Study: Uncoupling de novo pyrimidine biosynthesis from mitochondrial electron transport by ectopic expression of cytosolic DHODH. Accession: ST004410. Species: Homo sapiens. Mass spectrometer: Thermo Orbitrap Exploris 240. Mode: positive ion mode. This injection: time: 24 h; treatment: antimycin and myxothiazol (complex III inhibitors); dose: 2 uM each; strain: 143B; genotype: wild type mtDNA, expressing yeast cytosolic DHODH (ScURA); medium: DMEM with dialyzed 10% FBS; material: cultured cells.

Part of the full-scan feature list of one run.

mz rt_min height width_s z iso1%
704.169 8.60 1.0e5 8 - -
178.123 8.60 9.8e4 71 - -
721.601 8.60 8.1e4 9 - -
115.964 8.60 7.6e4 35 - -
451.023 8.60 7.3e4 10 - -
674.035 8.60 7.2e4 7 - -
307.185 8.60 6.2e4 7 - -
299.121 8.62 3.6e5 8 1 12
519.179 8.62 1.5e5 7 - -
472.001 8.62 1.5e5 7 - -
241.031 8.62 1.4e5 14 - -
284.197 8.62 1.3e5 14 - -
262.151 8.62 1.2e5 6 - -
639.125 8.62 9.8e4 14 - -
321.104 8.62 9.6e4 6 - -
289.114 8.62 6.6e4 13 - -
279.686 8.62 6.1e4 11 - -
365.106 8.63 4.0e5 7 1 12
841.534 8.63 3.0e5 14 - -
250.051 8.63 1.4e5 7 - -
263.124 8.63 1.3e5 8 - -
97.991 8.63 9.6e4 35 - -
401.140 8.63 9.5e4 5 - -
216.066 8.63 9.3e4 6 - -
217.082 8.63 8.2e4 8 - -
235.080 8.63 8.2e4 9 - -
156.981 8.63 8.2e4 10 - -
488.227 8.63 7.6e4 5 - -
261.156 8.63 7.5e4 6 - -
158.986 8.63 7.1e4 22 - -
450.019 8.65 6.8e5 10 - -
285.119 8.65 1.4e5 7 - -
146.165 8.65 1.3e5 6 - -
315.159 8.65 1.2e5 7 - -
190.993 8.65 1.2e5 4 - -
261.121 8.65 8.5e4 7 - -
342.203 8.65 8.4e4 22 - -
122.081 8.65 7.0e4 28 - -
204.134 8.65 6.7e4 8 - -
156.077 8.67 2.5e5 7 - -
